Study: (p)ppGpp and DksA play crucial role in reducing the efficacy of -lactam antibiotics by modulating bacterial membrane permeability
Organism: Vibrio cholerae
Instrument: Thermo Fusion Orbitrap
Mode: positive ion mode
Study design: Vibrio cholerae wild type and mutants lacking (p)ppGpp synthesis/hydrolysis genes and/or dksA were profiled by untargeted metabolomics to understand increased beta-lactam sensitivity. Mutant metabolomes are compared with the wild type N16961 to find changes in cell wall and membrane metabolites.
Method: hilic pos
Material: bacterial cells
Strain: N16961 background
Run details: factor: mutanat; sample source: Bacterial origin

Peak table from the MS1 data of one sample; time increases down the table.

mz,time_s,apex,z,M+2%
380.673,325,1.0e4,-,-
169.134,325,9.9e3,-,-
446.591,325,8.5e3,-,-
347.736,325,8.4e3,-,-
222.796,325,8.3e3,-,-
98.919,325,8.0e3,-,-
75.100,325,7.7e3,-,-
372.659,325,7.6e3,-,-
361.712,325,7.3e3,-,-
409.272,325,7.2e3,-,-
456.603,325,7.1e3,-,-
184.181,325,6.8e3,-,-
366.819,325,6.6e3,-,-
158.118,325,6.4e3,-,-
266.753,325,6.2e3,-,-
100.076,325,6.0e3,-,-
511.575,325,5.7e3,-,-
450.611,325,5.3e3,-,-
246.097,326,4.4e4,1,-
320.717,326,3.6e4,-,-
334.693,326,3.4e4,-,-
468.582,326,2.6e4,-,-
688.156,326,2.0e4,-,-
116.891,326,1.7e4,-,-
518.282,326,1.3e4,-,-
189.123,326,1.3e4,-,-
374.229,326,1.0e4,-,-
466.585,326,1.0e4,-,-
297.905,326,7.3e3,-,-
175.108,326,6.9e3,-,-
421.668,326,6.9e3,-,-
474.574,326,6.9e3,-,-
530.535,326,6.9e3,-,-
226.180,326,6.6e3,-,-
125.107,326,6.5e3,-,-
548.506,326,6.4e3,-,-
151.097,326,6.1e3,-,-
497.598,326,6.1e3,-,-
102.034,326,6.0e3,-,-
490.548,326,6.0e3,-,-
564.481,326,5.7e3,-,-
593.366,326,5.6e3,-,-
513.572,326,5.1e3,-,-
260.761,328,4.9e4,-,-
262.758,328,4.8e4,-,-
199.180,328,4.1e4,-,-
338.688,328,3.6e4,-,-
284.053,328,3.5e4,-,-
394.649,328,2.8e4,-,-
244.787,328,2.5e4,-,-
219.027,328,2.5e4,-,-
470.579,328,2.4e4,-,-
96.922,328,2.1e4,-,-
486.553,328,2.1e4,-,-
472.577,328,1.7e4,-,-
618.444,328,1.6e4,-,-
454.605,328,1.5e4,-,-
542.514,328,1.5e4,-,-
546.509,328,1.3e4,-,-
138.055,328,1.3e4,-,-
558.489,328,1.3e4,-,-
130.050,328,1.3e4,-,-
560.486,328,1.3e4,-,-
414.618,328,1.3e4,-,-
174.128,328,1.2e4,-,-
620.442,328,1.2e4,-,-
602.470,328,1.0e4,-,-
223.972,328,1.0e4,-,-
304.743,328,9.8e3,-,-
172.851,328,8.2e3,-,-
88.039,328,7.6e3,-,-
406.111,328,7.5e3,-,-
696.372,328,7.2e3,-,-
636.416,328,6.7e3,-,-
600.473,328,6.6e3,-,-
638.413,328,6.1e3,-,-
437.642,328,6.0e3,-,-
540.517,328,5.4e3,-,-
376.678,328,5.3e3,-,-
185.165,330,5.6e4,-,-
148.097,330,4.8e4,-,-
410.623,330,3.0e4,-,-
264.755,330,2.3e4,-,-
269.161,330,1.9e4,-,-
408.626,330,1.6e4,-,-
340.685,330,1.5e4,-,-
488.551,330,1.4e4,-,-
528.538,330,1.2e4,-,-
398.644,330,1.2e4,-,-
248.781,330,1.1e4,-,-
562.483,330,1.1e4,-,-
118.123,330,1.0e4,-,-
482.559,330,1.0e4,-,-
167.048,330,9.3e3,-,-
347.193,330,9.2e3,-,-
487.219,330,9.1e3,-,-
616.447,330,8.8e3,-,-
692.377,330,8.7e3,-,-
228.087,330,8.2e3,-,-
302.746,330,8.1e3,-,-
694.374,330,7.3e3,-,-
678.400,330,7.0e3,-,-
632.421,330,6.9e3,-,-
327.141,330,6.9e3,-,-
106.050,330,6.6e3,-,-
374.656,330,6.6e3,-,-
73.076,330,5.0e3,-,-
206.048,332,5.6e4,-,-
193.998,332,3.1e4,-,-
262.972,332,2.8e4,-,-
198.087,332,1.9e4,-,-
300.928,332,1.6e4,-,-
178.024,332,1.3e4,-,-
328.927,332,1.2e4,-,-
155.082,332,7.5e3,-,-
323.299,332,5.5e3,-,-
136.076,334,6.7e4,-,-
186.828,334,3.6e4,-,-
279.039,334,2.9e4,-,-
246.784,334,2.8e4,-,-
202.144,334,1.6e4,-,-
223.119,334,1.6e4,-,-
123.044,334,1.6e4,-,-
330.924,334,1.2e4,-,-
124.024,334,1.1e4,-,-
315.952,334,9.9e3,-,-
246.145,334,9.9e3,-,-
448.290,334,9.8e3,-,-
404.857,334,7.2e3,-,-
170.129,334,6.7e3,-,-
255.145,334,6.4e3,-,-
352.971,334,5.8e3,-,-
590.687,334,5.3e3,-,-
402.860,334,5.2e3,-,-
165.055,335,7.2e4,-,-
338.981,335,3.2e4,-,-
199.108,335,2.4e4,-,-
174.160,335,2.3e4,-,-
301.026,335,2.2e4,-,-
188.825,335,2.2e4,-,-
148.039,335,2.1e4,-,-
257.993,335,2.0e4,-,-
203.022,335,1.9e4,-,-
244.166,335,1.7e4,-,-
170.854,335,1.7e4,-,-
184.144,335,1.6e4,-,-
286.176,335,1.4e4,-,-
366.892,335,1.3e4,-,-
280.097,335,1.2e4,-,-
256.983,335,1.2e4,-,-
331.926,335,1.1e4,-,-
242.019,335,1.1e4,-,-
368.889,335,1.1e4,-,-
232.001,335,1.0e4,-,-
185.995,335,9.8e3,-,-
150.055,335,9.1e3,-,-
147.044,335,9.0e3,-,-
135.068,335,8.3e3,-,-
186.112,335,7.3e3,-,-
326.208,335,7.0e3,-,-
389.884,335,6.3e3,-,-
398.900,337,2.4e4,-,-
166.052,337,8.7e3,-,-
84.081,337,5.8e3,-,-
696.627,337,5.7e3,-,-
70.065,339,6.1e4,-,-
396.902,339,5.3e4,-,-
306.996,339,4.6e4,-,-
269.040,339,3.9e4,-,-
175.144,339,3.6e4,-,-
380.928,339,3.0e4,-,-
470.835,339,2.9e4,-,-
191.982,339,2.6e4,-,-
472.832,339,2.3e4,-,-
99.092,339,2.3e4,-,-
205.118,339,2.3e4,-,-
130.086,339,2.0e4,-,-
454.861,339,2.0e4,-,-
456.858,339,1.9e4,-,-
530.791,339,1.8e4,-,-
216.226,339,1.6e4,-,-
546.764,339,1.6e4,-,-
173.021,339,1.4e4,-,-
528.793,339,1.3e4,-,-
98.984,339,1.2e4,-,-
220.154,339,1.1e4,-,-
620.697,339,1.0e4,-,-
618.699,339,8.3e3,-,-
178.123,339,6.3e3,-,-
158.996,339,5.7e3,-,-
159.113,341,6.3e4,-,-
146.165,341,2.4e4,-,-
204.159,341,1.7e4,-,-
142.035,341,1.7e4,-,-
174.149,341,1.5e4,-,-
141.005,341,1.3e4,-,-
201.026,341,7.9e3,-,-
183.061,341,7.9e3,-,-
145.097,341,5.4e3,-,-
176.023,341,5.0e3,-,-
227.223,342,1.6e4,-,-
220.064,342,1.3e4,-,-
199.001,342,1.2e4,-,-
296.030,342,8.0e3,-,-
227.175,342,7.5e3,-,-
329.173,342,7.3e3,-,-
222.796,342,6.9e3,-,-
316.187,342,6.7e3,-,-
99.117,342,5.8e3,-,-
115.050,342,5.3e3,-,-
191.887,342,5.1e3,-,-
165.051,344,7.0e4,-,-
196.952,344,4.1e4,-,-
114.894,344,4.1e4,-,-
228.171,344,3.3e4,-,-
86.097,344,2.8e4,-,-
122.925,344,2.4e4,-,-
158.092,344,1.8e4,-,-
213.207,344,1.6e4,-,-
246.097,344,1.4e4,-,-
199.039,344,1.3e4,-,-
166.134,344,1.2e4,-,-
504.267,344,1.2e4,-,-
297.240,344,1.2e4,-,-
129.139,344,1.2e4,-,-
184.046,344,1.2e4,-,-
189.890,344,1.1e4,-,-
278.956,344,1.1e4,-,-
302.751,344,9.8e3,-,-
292.886,344,9.6e3,-,-
244.792,344,9.3e3,-,-
220.941,344,8.5e3,-,-
224.793,344,8.4e3,-,-
318.725,344,8.0e3,-,-
488.272,344,6.7e3,-,-
384.696,344,6.4e3,-,-
298.726,344,6.3e3,-,-
374.686,344,6.1e3,-,-
271.806,344,6.1e3,-,-
289.237,344,5.8e3,-,-
158.013,346,7.5e4,-,-
294.929,346,3.5e4,-,-
120.966,346,2.4e4,-,-
314.988,346,1.4e4,-,-
414.215,346,1.4e4,-,-
79.990,346,1.2e4,-,-
154.005,346,1.1e4,-,-
316.920,346,1.1e4,-,-
220.902,346,1.0e4,-,-
270.885,346,9.3e3,-,-
332.894,346,9.1e3,-,-
226.821,346,8.2e3,-,-
300.753,346,8.0e3,-,-
162.900,346,6.8e3,-,-
185.021,346,6.8e3,-,-
357.240,346,6.7e3,-,-
144.928,346,6.0e3,-,-
128.071,346,5.9e3,-,-
435.316,346,5.6e3,-,-
344.818,346,5.6e3,-,-
177.007,346,5.4e3,-,-
263.070,348,7.0e4,-,-
176.875,348,7.0e4,-,-
206.048,348,2.6e4,-,-
98.975,348,1.9e4,-,-
164.092,348,1.6e4,-,-
180.978,348,1.5e4,-,-
242.795,348,1.3e4,-,-
314.217,348,1.2e4,-,-
278.952,348,1.1e4,-,-
104.992,348,1.0e4,-,-
213.934,348,8.5e3,-,-
534.277,348,8.5e3,-,-
316.727,348,8.3e3,-,-
199.192,348,8.3e3,-,-
303.166,348,7.4e3,-,-
246.841,348,7.2e3,-,-
228.818,348,7.1e3,-,-
168.862,348,6.6e3,-,-
376.683,348,6.4e3,-,-
202.228,348,6.0e3,-,-
299.014,348,5.8e3,-,-
268.831,348,5.6e3,-,-
218.943,349,5.2e4,-,-
160.901,349,3.1e4,-,-
178.873,349,1.8e4,-,-
344.266,349,1.1e4,-,-
127.123,349,1.1e4,-,-
347.882,349,1.1e4,-,-
403.219,349,8.8e3,-,-
222.113,349,8.6e3,-,-
323.099,349,8.4e3,-,-
143.995,349,7.8e3,-,-
112.979,349,7.8e3,-,-
202.969,349,7.1e3,-,-
200.997,349,6.4e3,-,-
141.114,351,6.5e4,-,-
251.967,351,4.2e4,-,-
289.923,351,1.7e4,-,-
332.182,351,1.7e4,-,-
235.993,351,1.7e4,-,-
236.149,351,1.3e4,-,-
329.182,351,7.6e3,-,-
208.133,351,6.8e3,-,-
419.214,351,6.5e3,-,-
250.808,351,5.6e3,-,-
531.277,351,5.4e3,-,-
335.004,353,6.4e4,-,-
94.930,353,4.5e4,-,-
618.309,353,1.7e4,-,-
130.098,353,1.2e4,-,-
279.101,353,1.1e4,-,-
78.956,353,9.3e3,-,-
405.198,353,9.2e3,-,-
470.281,353,8.8e3,-,-
362.192,353,7.1e3,-,-
132.150,353,6.4e3,-,-
470.694,353,6.0e3,-,-
223.119,355,3.2e4,-,-
824.121,355,2.1e4,-,-
250.165,355,8.9e3,-,-
96.928,355,7.7e3,-,-
300.202,355,7.6e3,-,-
248.896,357,6.1e4,-,-
232.923,357,3.9e4,-,-
318.166,357,2.5e4,-,-
299.100,357,2.4e4,-,-
324.827,357,1.9e4,-,-
392.968,357,1.8e4,-,-
348.177,357,1.7e4,-,-
337.056,357,1.5e4,-,-
375.188,357,1.5e4,-,-
237.004,357,1.4e4,-,-
373.208,357,1.3e4,-,-
494.272,357,1.2e4,-,-
285.048,357,1.2e4,-,-
247.227,357,9.4e3,-,-
390.988,357,8.7e3,-,-
389.203,357,8.3e3,-,-
454.720,357,8.3e3,-,-
117.114,357,6.4e3,-,-
248.186,357,6.4e3,-,-
100.076,357,5.4e3,-,-
611.185,357,5.1e3,-,-
143.082,358,6.1e4,-,-
355.012,358,5.7e4,-,-
139.098,358,5.7e4,-,-
194.967,358,3.9e4,-,-
357.008,358,3.5e4,-,-
344.091,358,2.8e4,-,-
359.007,358,2.2e4,-,-
318.095,358,1.8e4,-,-
376.102,358,1.7e4,-,-
163.071,358,1.5e4,-,-
212.939,358,1.5e4,-,-
218.114,358,1.3e4,-,-
169.037,358,8.3e3,-,-
854.159,358,5.9e3,-,-
756.022,360,5.6e4,-,-
220.082,360,2.7e4,-,-
193.082,360,2.5e4,-,-
246.109,360,1.4e4,-,-
473.254,360,1.3e4,-,-
668.027,362,7.4e4,-,-
250.092,362,7.1e4,-,-
194.102,362,5.8e4,-,-
422.106,362,5.7e4,-,-
148.540,362,5.3e4,-,-
598.035,362,5.3e4,-,-
923.461,362,5.2e4,2,-
423.235,362,4.3e4,-,-
469.277,362,4.3e4,-,-
227.114,362,3.9e4,-,-
377.033,362,3.7e4,-,-
192.024,362,3.6e4,-,-
410.979,362,3.4e4,-,-
923.211,362,3.4e4,2,-
227.034,362,3.0e4,-,-
242.054,362,3.0e4,-,-
380.112,362,2.8e4,-,-
288.155,362,2.6e4,-,-
258.038,362,2.5e4,-,-
267.134,362,2.0e4,-,-
287.222,362,9.3e3,-,-
320.145,362,8.6e3,-,-
480.114,364,7.4e4,-,-
333.061,364,6.2e4,-,-
625.115,364,6.2e4,-,-
355.051,364,5.2e4,-,-
189.123,364,4.5e4,-,-
675.330,364,4.0e4,2,-
147.954,364,4.0e4,-,-
384.188,364,2.9e4,-,-
307.044,364,2.6e4,-,-
313.091,364,2.4e4,-,-
290.135,364,2.3e4,-,-
199.157,364,2.1e4,-,-
280.103,364,2.0e4,-,-
174.076,364,1.8e4,-,-
130.032,364,1.6e4,-,-
